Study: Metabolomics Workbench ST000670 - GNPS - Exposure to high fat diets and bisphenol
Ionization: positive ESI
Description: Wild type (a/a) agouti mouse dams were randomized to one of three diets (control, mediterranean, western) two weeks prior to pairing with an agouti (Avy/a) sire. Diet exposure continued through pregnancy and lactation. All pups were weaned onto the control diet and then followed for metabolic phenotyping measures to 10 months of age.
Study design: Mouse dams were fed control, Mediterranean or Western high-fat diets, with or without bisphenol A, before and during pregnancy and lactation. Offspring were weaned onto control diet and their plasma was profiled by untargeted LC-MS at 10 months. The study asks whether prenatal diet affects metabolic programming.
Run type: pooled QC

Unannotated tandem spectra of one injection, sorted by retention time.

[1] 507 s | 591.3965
#1 [147.116,14]
#2 [264.269,14]
#3 [291.114,31]
#4 [385.237,22]
#5 [391.285,26]
#6 [413.267,104]
#7 [436.343,36]
#8 [441.293,36]
#9 [478.320,40]
#10 [478.346,25]
#11 [478.385,227]
#12 [478.470,33]
#13 [573.579,14]
#14 [591.397,999]

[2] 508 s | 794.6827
#1 [184.074,93]
#2 [264.267,76]
#3 [282.280,25]
#4 [311.291,52]
#5 [495.394,30]
#6 [503.406,28]
#7 [503.419,29]
#8 [577.522,34]
#9 [619.527,179]
#10 [666.639,171]
#11 [692.553,69]
#12 [692.656,122]
#13 [759.653,46]
#14 [794.685,999]

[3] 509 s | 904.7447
#1 [184.073,349]
#2 [277.216,20]
#3 [489.356,28]
#4 [491.376,11]
#5 [575.503,102]
#6 [587.465,29]
#7 [589.482,79]
#8 [613.483,119]
#9 [615.497,37]
#10 [745.594,115]
#11 [755.618,14]
#12 [851.713,41]
#13 [869.719,236]
#14 [878.698,999]

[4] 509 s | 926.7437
#1 [184.073,86]
#2 [575.502,111]
#3 [587.466,39]
#4 [589.479,77]
#5 [599.502,118]
#6 [613.484,100]
#7 [629.477,268]
#8 [745.598,105]
#9 [867.619,41]
#10 [869.719,144]
#11 [878.697,127]
#12 [891.711,56]
#13 [904.720,999]
#14 [909.715,92]

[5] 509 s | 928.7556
#1 [491.373,29]
#2 [531.401,32]
#3 [599.502,95]
#4 [601.514,41]
#5 [611.467,33]
#6 [613.482,60]
#7 [629.478,72]
#8 [631.487,33]
#9 [771.615,22]
#10 [875.709,50]
#11 [893.722,138]
#12 [904.716,49]
#13 [926.710,203]
#14 [928.753,999]

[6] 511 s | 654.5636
#1 [252.269,103]
#2 [264.269,921]
#3 [282.279,181]
#4 [355.283,88]
#5 [381.300,102]
#6 [549.489,57]
#7 [581.241,45]
#8 [600.605,42]
#9 [612.608,156]
#10 [630.615,999]
#11 [636.625,311]
#12 [637.306,58]
#13 [648.630,77]
#14 [654.566,332]

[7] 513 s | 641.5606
#1 [264.269,65]
#2 [339.289,67]
#3 [340.293,78]
#4 [341.306,72]
#5 [342.308,78]
#6 [605.552,20]
#7 [605.606,21]
#8 [606.554,999]
#9 [624.566,23]
#10 [630.616,138]

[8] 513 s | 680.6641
#1 [59.062,99]
#2 [369.351,69]
#3 [381.299,61]
#4 [383.315,155]
#5 [407.316,154]
#6 [435.347,28]
#7 [547.471,26]
#8 [575.501,124]
#9 [645.538,107]
#10 [645.593,62]
#11 [663.453,98]
#12 [663.568,46]
#13 [670.610,999]
#14 [680.664,396]

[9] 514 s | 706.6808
#1 [59.062,78]
#2 [147.118,44]
#3 [161.132,47]
#4 [175.148,32]
#5 [215.179,36]
#6 [259.241,31]
#7 [273.256,29]
#8 [277.215,34]
#9 [287.272,29]
#10 [369.352,999]
#11 [663.568,63]
#12 [680.595,30]
#13 [698.606,306]
#14 [706.679,412]

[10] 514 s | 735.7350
#1 [88.113,204]
#2 [184.073,63]
#3 [282.279,63]
#4 [369.352,440]
#5 [409.333,61]
#6 [489.393,81]
#7 [517.438,54]
#8 [630.613,264]
#9 [648.620,110]
#10 [698.600,228]
#11 [706.503,60]
#12 [706.579,804]
#13 [706.683,999]
#14 [735.731,737]

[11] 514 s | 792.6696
#1 [88.113,47]
#2 [184.072,203]
#3 [299.061,59]
#4 [359.026,37]
#5 [429.090,36]
#6 [493.388,419]
#7 [503.105,38]
#8 [519.403,85]
#9 [577.518,31]
#10 [603.533,136]
#11 [758.219,223]
#12 [758.566,999]
#13 [759.218,30]
#14 [792.673,947]

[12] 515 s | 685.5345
#1 [236.239,64]
#2 [237.240,47]
#3 [254.242,21]
#4 [264.268,28]
#5 [265.275,39]
#6 [369.356,26]
#7 [587.593,43]
#8 [605.317,54]
#9 [605.420,97]
#10 [605.549,999]
#11 [605.603,227]
#12 [605.634,17]
#13 [667.661,31]
#14 [685.534,992]

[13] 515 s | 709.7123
#1 [88.114,165]
#2 [175.145,31]
#3 [369.350,999]
#4 [581.533,133]
#5 [604.604,34]
#6 [605.556,151]
#7 [605.598,32]
#8 [643.530,56]
#9 [685.532,217]
#10 [685.607,31]
#11 [696.544,32]
#12 [696.595,328]
#13 [696.627,160]
#14 [709.713,393]

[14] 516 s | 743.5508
#1 [231.098,29]
#2 [245.114,12]
#3 [369.352,39]
#4 [370.353,35]
#5 [537.391,20]
#6 [559.409,48]
#7 [573.426,29]
#8 [577.426,20]
#9 [591.436,33]
#10 [599.444,108]
#11 [613.458,73]
#12 [739.512,14]
#13 [739.633,999]
#14 [743.549,719]

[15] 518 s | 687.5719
#1 [311.293,116]
#2 [319.225,130]
#3 [337.270,45]
#4 [339.288,100]
#5 [367.322,69]
#6 [369.350,528]
#7 [631.563,999]
#8 [645.640,194]
#9 [648.629,113]
#10 [663.564,55]
#11 [663.632,51]
#12 [666.602,210]
#13 [666.636,330]
#14 [687.578,685]

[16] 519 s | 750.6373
#1 [88.112,27]
#2 [102.127,13]
#3 [310.309,16]
#4 [359.218,118]
#5 [369.350,98]
#6 [370.354,12]
#7 [549.488,12]
#8 [630.615,15]
#9 [645.614,13]
#10 [703.567,52]
#11 [722.600,49]
#12 [727.560,999]
#13 [727.638,158]
#14 [750.636,304]

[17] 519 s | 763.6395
#1 [59.062,133]
#2 [184.073,254]
#3 [185.076,41]
#4 [359.211,34]
#5 [369.354,142]
#6 [687.567,39]
#7 [703.544,75]
#8 [703.568,70]
#9 [727.561,999]
#10 [727.639,160]
#11 [750.555,284]
#12 [750.634,669]
#13 [750.751,208]
#14 [750.790,38]

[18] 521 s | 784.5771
#1 [184.073,215]
#2 [250.253,52]
#3 [262.252,648]
#4 [264.268,61]
#5 [280.263,89]
#6 [282.276,15]
#7 [368.388,26]
#8 [606.612,30]
#9 [612.606,110]
#10 [624.622,26]
#11 [630.617,966]
#12 [648.626,252]
#13 [767.536,17]
#14 [784.584,999]

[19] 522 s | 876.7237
#1 [184.073,293]
#2 [293.211,75]
#3 [523.472,14]
#4 [549.487,210]
#5 [577.446,112]
#6 [603.462,240]
#7 [605.478,152]
#8 [631.492,148]
#9 [817.606,96]
#10 [829.561,14]
#11 [829.712,999]
#12 [841.692,39]
#13 [859.544,25]
#14 [859.703,76]

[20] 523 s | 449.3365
#1 [59.063,999]
#2 [59.089,56]
#3 [149.021,90]
#4 [449.338,156]

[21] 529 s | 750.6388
#1 [88.113,16]
#2 [359.218,118]
#3 [369.348,56]
#4 [370.356,14]
#5 [709.363,15]
#6 [726.636,68]
#7 [727.561,999]
#8 [727.641,199]
#9 [750.635,490]

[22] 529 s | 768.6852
#1 [88.076,9]
#2 [88.113,203]
#3 [89.118,8]
#4 [184.073,35]
#5 [369.351,11]
#6 [495.400,14]
#7 [579.534,9]
#8 [727.559,48]
#9 [727.634,9]
#10 [750.548,20]
#11 [750.632,60]
#12 [763.618,299]
#13 [766.209,9]
#14 [768.681,999]

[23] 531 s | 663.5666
#1 [149.023,999]
#2 [167.033,70]
#3 [262.252,87]
#4 [263.255,73]
#5 [279.160,59]
#6 [280.264,21]
#7 [369.349,122]
#8 [391.283,159]
#9 [495.266,25]
#10 [551.327,28]
#11 [627.625,39]
#12 [645.555,65]
#13 [645.637,449]
#14 [663.566,380]

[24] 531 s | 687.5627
#1 [161.132,19]
#2 [203.182,18]
#3 [273.258,17]
#4 [293.212,118]
#5 [311.220,37]
#6 [319.247,27]
#7 [369.351,703]
#8 [405.299,18]
#9 [645.550,17]
#10 [645.634,45]
#11 [663.555,40]
#12 [679.481,17]
#13 [679.567,111]
#14 [687.553,999]

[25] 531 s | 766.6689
#1 [88.113,269]
#2 [335.218,96]
#3 [369.349,14]
#4 [687.554,17]
#5 [703.561,967]
#6 [766.669,999]

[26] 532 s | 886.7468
#1 [259.205,26]
#2 [261.220,23]
#3 [569.455,22]
#4 [571.470,43]
#5 [573.486,64]
#6 [575.502,54]
#7 [589.483,17]
#8 [595.468,73]
#9 [597.486,48]
#10 [786.600,134]
#11 [790.639,84]
#12 [833.698,25]
#13 [851.711,999]
#14 [886.742,716]

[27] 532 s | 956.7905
#1 [575.493,27]
#2 [577.521,23]
#3 [603.524,21]
#4 [639.497,26]
#5 [665.503,25]
#6 [851.706,183]
#7 [886.719,69]
#8 [886.758,30]
#9 [903.743,42]
#10 [921.752,106]
#11 [947.652,26]
#12 [947.702,49]
#13 [947.795,397]
#14 [956.789,999]

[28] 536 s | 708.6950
#1 [59.063,125]
#2 [409.330,63]
#3 [411.346,175]
#4 [435.346,58]
#5 [437.361,25]
#6 [463.377,64]
#7 [491.408,89]
#8 [519.438,84]
#9 [547.471,49]
#10 [575.502,67]
#11 [603.533,16]
#12 [632.634,27]
#13 [672.625,980]
#14 [708.694,999]

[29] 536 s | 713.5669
#1 [409.328,104]
#2 [411.346,310]
#3 [435.350,94]
#4 [437.360,46]
#5 [463.378,115]
#6 [491.405,190]
#7 [519.439,128]
#8 [547.473,115]
#9 [575.501,120]
#10 [632.635,54]
#11 [672.626,156]
#12 [708.612,514]
#13 [708.695,625]
#14 [713.567,999]

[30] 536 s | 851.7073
#1 [184.073,169]
#2 [532.357,26]
#3 [575.502,30]
#4 [595.466,22]
#5 [708.598,20]
#6 [708.698,26]
#7 [713.566,141]
#8 [770.597,101]
#9 [792.607,20]
#10 [813.663,19]
#11 [816.700,22]
#12 [830.572,108]
#13 [830.696,999]
#14 [851.706,629]
